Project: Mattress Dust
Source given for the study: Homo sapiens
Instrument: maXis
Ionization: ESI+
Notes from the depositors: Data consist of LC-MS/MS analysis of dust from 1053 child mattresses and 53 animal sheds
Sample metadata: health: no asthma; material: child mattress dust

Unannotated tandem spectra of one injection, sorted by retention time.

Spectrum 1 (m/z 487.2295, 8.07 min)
LOW ABUNDANCE, below 5%: 383.1592,365.1433. LESS ABUNDANT, 5-30%: 142.9379,419.1763,407.2679,401.1671,367.2743,437.1870. ABUNDANT, above 30% of base peak: 487.2303.

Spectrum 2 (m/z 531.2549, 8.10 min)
LOW ABUNDANCE, below 5%: 142.9393. LESS ABUNDANT, 5-30%: 411.3055,451.2980. ABUNDANT, above 30% of base peak: 531.2547.

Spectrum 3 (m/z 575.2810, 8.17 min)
LESS ABUNDANT, 5-30%: 455.3352,495.3198. ABUNDANT, above 30% of base peak: 575.2811.

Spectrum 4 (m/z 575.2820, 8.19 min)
LOW ABUNDANCE, below 5%: 455.3277. ABUNDANT, above 30% of base peak: 575.2819.

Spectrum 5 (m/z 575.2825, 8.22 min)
LESS ABUNDANT, 5-30%: 455.3305,456.3368,495.3248. ABUNDANT, above 30% of base peak: 575.2838.

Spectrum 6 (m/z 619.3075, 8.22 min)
LOW ABUNDANCE, below 5%: 500.3598. LESS ABUNDANT, 5-30%: 499.3583. ABUNDANT, above 30% of base peak: 619.3087.

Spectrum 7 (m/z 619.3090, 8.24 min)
LOW ABUNDANCE, below 5%: 500.3635,539.3461. LESS ABUNDANT, 5-30%: 499.3553. ABUNDANT, above 30% of base peak: 619.3089.

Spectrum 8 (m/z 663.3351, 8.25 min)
LOW ABUNDANCE, below 5%: 545.3812,544.3932. LESS ABUNDANT, 5-30%: 543.3824. ABUNDANT, above 30% of base peak: 663.3344.

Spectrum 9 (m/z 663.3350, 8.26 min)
LOW ABUNDANCE, below 5%: 544.3879. LESS ABUNDANT, 5-30%: 543.3836. ABUNDANT, above 30% of base peak: 663.3363.

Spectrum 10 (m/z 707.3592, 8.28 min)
LOW ABUNDANCE, below 5%: 607.4138,605.4215,587.3957. ABUNDANT, above 30% of base peak: 707.3607.

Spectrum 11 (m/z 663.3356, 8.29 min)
LOW ABUNDANCE, below 5%: 133.0886,543.3789. LESS ABUNDANT, 5-30%: 544.3810. ABUNDANT, above 30% of base peak: 663.3342.

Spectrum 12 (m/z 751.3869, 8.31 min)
LESS ABUNDANT, 5-30%: 651.4639,144.0783. ABUNDANT, above 30% of base peak: 751.3876.

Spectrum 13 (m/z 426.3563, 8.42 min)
LOW ABUNDANCE, below 5%: 121.1005. LESS ABUNDANT, 5-30%: 367.2827,139.1107,191.1788,385.1837,95.0898. ABUNDANT, above 30% of base peak: 426.3568,309.2761,310.3059,144.1031.

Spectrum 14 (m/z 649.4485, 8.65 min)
LOW ABUNDANCE, below 5%: 133.0863. ABUNDANT, above 30% of base peak: 649.4491.

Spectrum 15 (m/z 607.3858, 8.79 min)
LESS ABUNDANT, 5-30%: 605.4191,144.0757,377.2099,333.1836,177.1086,133.0861. ABUNDANT, above 30% of base peak: 607.3818.

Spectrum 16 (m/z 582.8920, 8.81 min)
LESS ABUNDANT, 5-30%: 144.0784,166.0892,421.2435. ABUNDANT, above 30% of base peak: 333.1885,177.1114,133.0849,221.1369,175.0959.

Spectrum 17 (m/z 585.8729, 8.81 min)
LESS ABUNDANT, 5-30%: 177.1093,289.1562,133.0877,377.2134. ABUNDANT, above 30% of base peak: 585.8693.

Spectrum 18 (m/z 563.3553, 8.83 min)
LOW ABUNDANCE, below 5%: 166.0885,177.1100,560.3503,133.0865,334.1908,377.2123,188.1066. LESS ABUNDANT, 5-30%: 561.3931,144.0772. ABUNDANT, above 30% of base peak: 563.3555.

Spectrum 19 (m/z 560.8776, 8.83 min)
ABUNDANT, above 30% of base peak: 133.0856,177.1119,166.0891,144.0757,188.1022,377.2081,419.2332,333.1835,413.2868,221.1328.

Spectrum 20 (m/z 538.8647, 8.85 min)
LESS ABUNDANT, 5-30%: 124.0797. ABUNDANT, above 30% of base peak: 133.0856,144.0756,177.1112,377.2096,166.0899,221.1375,421.2479,419.2249,333.1839.

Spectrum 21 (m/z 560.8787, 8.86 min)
ABUNDANT, above 30% of base peak: 144.0743,133.0866,178.1137,221.1360,377.2140,177.1133,289.1615,333.1927,331.1670,188.1057.

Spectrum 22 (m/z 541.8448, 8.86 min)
LOW ABUNDANCE, below 5%: 177.1098,133.0861,289.1569,144.0767. LESS ABUNDANT, 5-30%: 333.1866,539.3350,377.2145,166.0885. ABUNDANT, above 30% of base peak: 541.8460.

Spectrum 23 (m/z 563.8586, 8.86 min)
LESS ABUNDANT, 5-30%: 333.1851,561.3983,289.1629,144.0765. ABUNDANT, above 30% of base peak: 563.8559.

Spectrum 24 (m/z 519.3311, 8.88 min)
LOW ABUNDANCE, below 5%: 517.3652,166.0895,377.2137,333.1893,516.8239,289.1614,177.1112. LESS ABUNDANT, 5-30%: 133.0857,144.0771. ABUNDANT, above 30% of base peak: 519.3300.

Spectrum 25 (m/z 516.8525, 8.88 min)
LESS ABUNDANT, 5-30%: 421.2397,463.2520,188.1022,166.0874. ABUNDANT, above 30% of base peak: 177.1111,133.0864,144.0770,333.1862,377.2091,289.1596.

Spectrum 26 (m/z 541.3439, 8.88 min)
LOW ABUNDANCE, below 5%: 419.2240,177.1117,144.0777,377.2144,188.1008,538.8370,378.2205. LESS ABUNDANT, 5-30%: 333.1884,133.0860. ABUNDANT, above 30% of base peak: 541.3425.

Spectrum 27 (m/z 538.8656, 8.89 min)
LESS ABUNDANT, 5-30%: 283.2652. ABUNDANT, above 30% of base peak: 133.0856,177.1125,377.2127,289.1642,144.0774,333.1876.

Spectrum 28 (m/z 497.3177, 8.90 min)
LOW ABUNDANCE, below 5%: 333.1868,494.8092,494.3091,377.2163,289.1611,177.1091,375.1927. LESS ABUNDANT, 5-30%: 133.0867,144.0746. ABUNDANT, above 30% of base peak: 497.3167.

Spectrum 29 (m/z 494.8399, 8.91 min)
LESS ABUNDANT, 5-30%: 481.2619,221.1364,437.2331,289.1619. ABUNDANT, above 30% of base peak: 133.0855,177.1117,144.0768,377.2134,333.1869,419.2220.

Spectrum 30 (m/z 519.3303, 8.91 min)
LOW ABUNDANCE, below 5%: 177.1104,166.0924,359.2040,517.3654,181.0004,188.0991. LESS ABUNDANT, 5-30%: 162.9912,133.0858,289.1581. ABUNDANT, above 30% of base peak: 519.3313.

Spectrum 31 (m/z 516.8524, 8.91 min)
LESS ABUNDANT, 5-30%: 144.0741,188.1040,289.1619. ABUNDANT, above 30% of base peak: 133.0875,177.1118,375.2035,377.2084,333.1894,166.0902.

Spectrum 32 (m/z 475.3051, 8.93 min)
LOW ABUNDANCE, below 5%: 144.0770,472.8037,375.2186,333.1872. LESS ABUNDANT, 5-30%: 473.3377,177.1124,377.2110,133.0864,472.2961. ABUNDANT, above 30% of base peak: 475.3051.

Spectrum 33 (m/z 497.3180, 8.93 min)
LOW ABUNDANCE, below 5%: 427.2099,133.0859,221.1354,144.0775,289.1560,166.0874,377.2074. LESS ABUNDANT, 5-30%: 333.1887,177.1101. ABUNDANT, above 30% of base peak: 497.3165.

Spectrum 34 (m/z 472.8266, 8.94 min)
ABUNDANT, above 30% of base peak: 133.0868,177.1103,377.2132,333.1856,144.0767,331.1717,437.2363,166.0847,188.0979,289.1635.

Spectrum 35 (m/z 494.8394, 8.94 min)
LESS ABUNDANT, 5-30%: 221.1340,479.2435,393.2148. ABUNDANT, above 30% of base peak: 177.1107,133.0858,333.1867,427.2064,166.0882,377.2103,144.0742.

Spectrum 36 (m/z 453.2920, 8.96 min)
LOW ABUNDANCE, below 5%: 377.2112,177.1120,166.0889,437.2309,289.1583. LESS ABUNDANT, 5-30%: 133.0867,144.0761,333.1867,450.7846. ABUNDANT, above 30% of base peak: 453.2911.

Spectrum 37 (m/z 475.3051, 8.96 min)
LOW ABUNDANCE, below 5%: 391.1866,166.0879. LESS ABUNDANT, 5-30%: 472.8058,334.1908,144.0754,377.2119,472.2941,177.1133,333.1828. ABUNDANT, above 30% of base peak: 475.3042.

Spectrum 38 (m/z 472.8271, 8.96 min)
ABUNDANT, above 30% of base peak: 144.0757,133.0854,177.1106,289.1576,188.1010,377.2168,333.1815.

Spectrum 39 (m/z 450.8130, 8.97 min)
ABUNDANT, above 30% of base peak: 333.1814,144.0767,133.0862,177.1114,437.2330,289.1588,233.0665,375.1977,221.1391,419.2325.

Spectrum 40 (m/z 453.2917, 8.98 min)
LESS ABUNDANT, 5-30%: 333.1894,437.2361,144.0734,133.0855,177.1108. ABUNDANT, above 30% of base peak: 453.2903.

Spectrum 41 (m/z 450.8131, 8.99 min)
ABUNDANT, above 30% of base peak: 333.1860,133.0844,177.1115,144.0767,437.2391,377.2140.

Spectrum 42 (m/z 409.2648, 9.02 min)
ABUNDANT, above 30% of base peak: 406.7615,409.2653,406.2632.

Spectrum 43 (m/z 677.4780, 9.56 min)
LOW ABUNDANCE, below 5%: 133.0860. ABUNDANT, above 30% of base peak: 677.4801.

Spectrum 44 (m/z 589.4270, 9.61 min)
ABUNDANT, above 30% of base peak: 589.4269.

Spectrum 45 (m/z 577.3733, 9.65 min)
LESS ABUNDANT, 5-30%: 144.0767,575.4288,177.1089,188.1027,221.1375,133.0864,356.0749. ABUNDANT, above 30% of base peak: 577.3721.

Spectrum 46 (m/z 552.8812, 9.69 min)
ABUNDANT, above 30% of base peak: 133.0854,144.0771,177.1138,333.1865,210.1128,377.2145,166.0871,221.1405,289.1618.

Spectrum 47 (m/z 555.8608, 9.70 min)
LESS ABUNDANT, 5-30%: 177.1138,144.0771,377.2200. ABUNDANT, above 30% of base peak: 555.8624.

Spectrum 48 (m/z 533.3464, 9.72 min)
LOW ABUNDANCE, below 5%: 377.2188,166.0921,421.2441,531.3809,133.0862. LESS ABUNDANT, 5-30%: 177.1116,333.1894,144.0769,485.3386. ABUNDANT, above 30% of base peak: 533.3454.

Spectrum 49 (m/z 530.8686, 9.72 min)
LESS ABUNDANT, 5-30%: 419.2214. ABUNDANT, above 30% of base peak: 177.1107,133.0865,166.0901,377.2122,188.1012,525.2858,375.1993,144.0761,333.1899.

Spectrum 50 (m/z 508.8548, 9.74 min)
LESS ABUNDANT, 5-30%: 144.0751,333.1868,166.0890. ABUNDANT, above 30% of base peak: 177.1126,133.0878,377.2086,261.1218,221.1331,427.3005,419.2222.

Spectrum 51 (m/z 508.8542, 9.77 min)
ABUNDANT, above 30% of base peak: 133.0866,177.1110,377.2149,144.0758,166.0889,413.2820.

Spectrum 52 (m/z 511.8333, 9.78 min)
LESS ABUNDANT, 5-30%: 509.3353,133.0884,377.2127. ABUNDANT, above 30% of base peak: 511.8345.

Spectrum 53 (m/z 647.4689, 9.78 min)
ABUNDANT, above 30% of base peak: 647.4681.

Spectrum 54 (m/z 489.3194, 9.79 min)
LOW ABUNDANCE, below 5%: 486.3046,289.1648. LESS ABUNDANT, 5-30%: 481.2522,144.0772,333.1790,166.0870,133.0851,377.2042,177.1100. ABUNDANT, above 30% of base peak: 489.3179.

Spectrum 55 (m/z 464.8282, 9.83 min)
ABUNDANT, above 30% of base peak: 177.1125,144.0787,133.0866.

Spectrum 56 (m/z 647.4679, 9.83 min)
ABUNDANT, above 30% of base peak: 647.4691.

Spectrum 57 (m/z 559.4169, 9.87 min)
LOW ABUNDANCE, below 5%: 309.2767. ABUNDANT, above 30% of base peak: 559.4175.

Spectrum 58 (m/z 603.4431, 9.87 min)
LOW ABUNDANCE, below 5%: 603.3263. ABUNDANT, above 30% of base peak: 603.4429.

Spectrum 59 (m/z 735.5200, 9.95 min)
ABUNDANT, above 30% of base peak: 735.5201.

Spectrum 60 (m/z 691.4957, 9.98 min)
ABUNDANT, above 30% of base peak: 691.4940.

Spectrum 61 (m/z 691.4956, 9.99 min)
ABUNDANT, above 30% of base peak: 691.4957.

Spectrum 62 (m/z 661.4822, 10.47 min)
ABUNDANT, above 30% of base peak: 661.4839.

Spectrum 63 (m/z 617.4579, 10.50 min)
ABUNDANT, above 30% of base peak: 617.4587.

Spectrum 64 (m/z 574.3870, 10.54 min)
LESS ABUNDANT, 5-30%: 574.8823. ABUNDANT, above 30% of base peak: 573.4345,574.4353.

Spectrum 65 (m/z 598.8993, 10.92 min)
LESS ABUNDANT, 5-30%: 144.0750,133.0862. ABUNDANT, above 30% of base peak: 598.8958.
